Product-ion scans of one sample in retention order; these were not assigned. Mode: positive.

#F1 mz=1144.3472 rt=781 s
m/z (Th)  RelativeIntensity
149.0443  19
167.0551  7
221.0840  4
223.0634  10
225.0426  13
227.0219  4
239.0944  4
268.9780  17
269.9784  4
281.0510  23
282.0518  6
283.0304  3
285.0095  50
286.0102  14
297.0821  3
299.0616  42
300.0621  14
303.0203  4
324.9865  5
341.0170  20
342.0176  9
342.9964  3
344.9754  4
355.0689  100
356.0698  48
359.0276  53
360.0279  23
371.1002  28
372.1011  13
373.0793  4
415.0363  5
416.0371  3
429.0880  28
430.0884  17
445.1194  8
446.1199  6

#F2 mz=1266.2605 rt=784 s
m/z (Th)  RelativeIntensity
149.0458  100
167.0565  36
221.0862  77
222.0865  20
225.0442  27
239.0964  58
281.0540  14
299.0645  18
344.9771  15
400.9864  16
418.9984  25
420.0003  15
460.9551  40
461.9577  16
462.9535  16
534.9744  28
535.9724  13
536.9742  26
594.9396  17
654.9126  14
668.9613  19
669.9525  17
670.9615  17
716.8726  14
729.9324  13
730.9219  14
744.9796  19
788.8956  28
789.8951  20
790.8943  52
804.9467  19
864.9109  23
878.9666  33
952.9930  16
967.0406  33
1055.1099  16

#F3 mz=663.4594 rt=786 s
m/z (Th)  RelativeIntensity
89.0590  17
117.0903  3
133.0851  9
177.1115  2
283.1746  6
327.0773  4
328.0806  3
383.1401  14
384.1432  14
439.2026  25
440.2059  43
495.2653  43
496.2683  100
551.3280  12
552.3312  54
607.3914  3
608.3940  37

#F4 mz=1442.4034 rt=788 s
m/z (Th)  RelativeIntensity
149.0444  24
167.0548  5
169.0341  3
187.1337  2
221.0845  13
223.0637  4
225.0428  14
227.0227  5
239.0963  7
242.2186  3
268.9783  15
281.0508  22
285.0096  51
299.0619  50
303.0193  5
341.0172  20
344.9729  6
355.0690  100
359.0277  61
371.1005  23
373.0803  4
400.9830  4
415.0359  6
429.0878  32
445.1194  8
503.1118  6
570.7482  4
570.8403  4
582.0445  3
848.4208  3

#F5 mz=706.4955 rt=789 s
m/z (Th)  RelativeIntensity
383.1473  10
439.2109  37
495.1487  2
495.1883  3
495.2739  100
551.3378  57
607.4012  44
663.4645  33

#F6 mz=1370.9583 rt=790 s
m/z (Th)  RelativeIntensity
327.0774  2
383.1400  5
439.2032  24
495.2658  81
551.3282  65
607.3907  63
663.4528  100
708.5105  18

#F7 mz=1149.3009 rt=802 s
m/z (Th)  RelativeIntensity
149.0444  6
223.0640  3
225.0426  3
268.9778  3
281.0515  4
282.0528  3
283.0480  3
285.0096  10
286.0110  6
287.0081  8
288.0079  2
299.0618  9
300.0627  6
301.0600  7
302.0607  3
341.0179  4
342.0181  3
343.0151  4
355.0696  19
356.0703  16
357.0676  21
358.0681  11
359.0284  9
360.0282  8
361.0262  10
362.0257  5
371.0999  5
372.1031  5
373.0979  6
374.0974  3
429.0893  3
430.0900  5
431.0875  8
432.0859  4
447.1182  2
1149.3008  100

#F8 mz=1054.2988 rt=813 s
m/z (Th)  RelativeIntensity
149.0449  43
150.0453  5
167.0556  21
221.0849  52
222.0851  14
225.0434  37
226.0446  11
227.0229  13
239.0953  37
240.0961  12
268.9785  10
281.0519  38
282.0531  17
285.0107  29
286.0119  11
295.1038  10
299.0627  77
300.0639  28
341.0180  16
342.0205  5
344.9770  12
345.9751  5
355.0703  100
356.0714  45
359.0289  43
360.0286  18
415.0372  18
416.0406  11
418.9980  5
419.9952  5
429.0902  21
430.0921  15
503.1103  9
504.1089  11
631.5916  4
671.1864  5

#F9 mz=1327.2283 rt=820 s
m/z (Th)  RelativeIntensity
149.0448  100
167.0555  30
221.0849  68
225.0437  24
239.0948  40
299.0624  25
344.9769  19
418.9953  24
419.9969  15
460.9522  39
461.9503  24
462.9467  17
534.9706  40
535.9734  25
536.9725  29
594.9377  15
595.9373  14
596.9300  14
668.9530  16
669.9578  16
670.9652  19
716.8710  15
789.8842  13
790.8830  17
804.9404  13
848.8608  29
849.8566  24
850.8557  59
922.8724  21
923.8817  29
924.8753  60
938.9285  37
1012.9377  37
1026.9929  41
1101.0184  25
1115.0640  38

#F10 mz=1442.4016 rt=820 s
m/z (Th)  RelativeIntensity
149.0442  20
167.0554  5
221.0847  12
223.0627  7
225.0425  13
227.0209  4
239.0955  7
239.7457  2
268.9781  19
281.0504  18
283.0295  4
285.0096  43
299.0614  41
303.0189  4
324.9865  6
341.0176  22
342.9971  4
344.9752  6
352.2902  3
355.0692  100
359.0276  60
371.1007  20
373.0756  4
396.0314  3
415.0361  10
429.0881  36
445.1192  5
503.1072  4
727.7621  3

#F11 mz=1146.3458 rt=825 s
m/z (Th)  RelativeIntensity
149.0444  21
167.0548  7
221.0845  6
223.0633  10
225.0425  13
227.0215  5
239.0947  4
268.9780  17
281.0512  22
282.0519  7
285.0097  50
286.0103  16
287.0074  11
299.0618  48
300.0625  13
301.0597  10
303.0206  4
324.9868  6
341.0175  18
342.0182  7
343.0122  5
344.9765  4
355.0692  100
356.0701  41
357.0675  35
359.0280  55
360.0280  23
361.0260  17
371.1006  25
372.1015  11
373.0952  10
429.0886  27
430.0897  14
431.0871  15
445.1198  9
447.1174  4

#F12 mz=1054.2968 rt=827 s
m/z (Th)  RelativeIntensity
149.0447  51
150.0449  7
167.0553  16
221.0843  49
222.0860  12
223.0820  8
225.0427  42
226.0422  8
227.0220  12
239.0946  44
240.0961  9
268.9781  11
281.0512  39
282.0522  12
285.0098  39
286.0109  7
295.1050  9
299.0615  71
300.0631  19
301.0597  20
341.0179  16
343.0113  6
344.9762  12
355.0689  100
356.0696  39
357.0675  33
359.0276  41
360.0278  15
361.0259  13
415.0348  16
417.0333  10
418.9933  7
429.0876  21
430.0884  11
431.0867  11
503.1046  8

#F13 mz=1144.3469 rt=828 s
m/z (Th)  RelativeIntensity
149.0444  14
167.0551  4
221.0845  3
223.0633  8
225.0427  10
227.0220  3
239.0945  3
266.9987  2
268.9780  14
281.0510  19
283.0301  3
285.0095  40
297.0822  3
299.0615  37
303.0198  3
324.9854  4
341.0171  18
342.9959  3
344.9753  5
355.0687  100
359.0273  49
371.1000  28
373.0799  4
415.0366  5
429.0876  32
445.1187  9
503.1065  3

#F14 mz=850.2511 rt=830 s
m/z (Th)  RelativeIntensity
91.0572  7
149.0448  11
167.0554  5
221.0845  4
223.0638  17
225.0431  9
227.0224  2
239.0949  3
268.9786  11
281.0518  17
283.0308  2
285.0101  34
297.0829  3
299.0621  32
303.0203  2
324.9866  3
341.0178  14
344.9762  3
355.0697  100
359.0283  35
371.1009  27
373.0800  4
415.0375  4
429.0886  23
445.1199  8
503.1079  2

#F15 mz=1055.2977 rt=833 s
m/z (Th)  RelativeIntensity
149.0447  58
167.0555  21
221.0848  58
222.0859  15
225.0432  42
226.0430  8
227.0226  11
239.0954  53
240.0961  11
268.9793  9
281.0523  34
282.0522  12
285.0106  36
286.0106  10
295.1048  9
299.0624  87
300.0629  30
301.0609  20
341.0184  19
342.0184  8
344.9767  17
346.9746  8
355.0702  100
356.0710  40
357.0686  41
359.0290  51
360.0308  17
361.0273  15
415.0390  15
416.0400  10
418.9986  9
429.0904  25
430.0908  14
431.0882  21
503.1071  8
505.1078  7

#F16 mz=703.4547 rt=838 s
m/z (Th)  RelativeIntensity
87.0450  10
89.0607  100
90.0641  11
90.9777  3
131.0721  3
133.0877  60
134.0912  12
158.9662  4
177.1148  11
178.1183  4
221.1422  3
226.9550  8
503.3148  11
504.3177  18
703.4637  12

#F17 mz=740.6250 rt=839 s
m/z (Th)  RelativeIntensity
83.0497  4
83.0862  3
85.0655  3
87.0450  16
89.0607  100
95.0867  12
101.0609  14
103.0765  3
109.1028  5
113.1342  6
117.0925  8
119.0714  4
131.0721  7
133.0878  71
135.1032  3
145.0871  4
149.0829  6
151.1502  10
157.1596  3
171.1032  4
175.0980  4
177.1149  11
195.1253  6
215.1303  3
221.1420  12
239.1529  25
245.2146  6
313.1897  4
351.2792  11
369.2145  3
387.2281  3
425.3182  7
499.3573  7
537.4465  5
611.4821  12
723.6070  6

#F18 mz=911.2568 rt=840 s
m/z (Th)  RelativeIntensity
149.0457  70
167.0567  28
221.0861  56
222.0869  42
223.0840  45
225.0448  36
226.0457  23
239.0969  47
240.0983  24
241.0948  32
281.0529  25
282.0551  23
283.0520  28
287.0106  29
299.0646  50
300.0658  44
301.0624  54
302.0633  29
343.0186  31
344.0184  22
355.0726  53
356.0732  63
357.0708  100
358.0710  75
359.0298  31
359.0694  30
360.0321  44
361.0291  89
362.0298  54
363.0273  25
429.0924  32
430.0931  41
431.0909  77
432.0909  77
433.0896  43
434.0892  22

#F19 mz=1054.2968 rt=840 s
m/z (Th)  RelativeIntensity
149.0447  41
158.9638  3
167.0554  15
195.9862  2
221.0844  49
225.0434  30
226.9515  4
227.0221  12
229.0017  2
239.0953  40
242.9235  2
268.9784  9
281.0519  40
283.0308  5
285.0104  25
295.1039  10
299.0623  81
299.1009  4
324.9865  3
326.9657  2
341.0186  21
342.9969  3
344.9768  14
355.0699  100
359.0286  42
369.1205  4
373.0781  4
400.9888  4
415.0367  21
418.9970  10
429.0898  28
489.0657  2
503.1075  12
860.6505  3
972.1827  2

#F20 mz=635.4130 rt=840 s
m/z (Th)  RelativeIntensity
89.0589  9
90.9758  10
133.0849  7
158.9627  10
170.0345  1
226.9501  21
236.2576  1
239.1476  11
240.1496  3
298.2373  1
362.9236  2
465.3963  1
635.4124  100

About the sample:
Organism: Amycolatopsis japonicum
Instrument: Orbitrap ID-X
Preparation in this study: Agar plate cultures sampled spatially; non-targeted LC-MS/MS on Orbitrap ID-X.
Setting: agar plate
Project: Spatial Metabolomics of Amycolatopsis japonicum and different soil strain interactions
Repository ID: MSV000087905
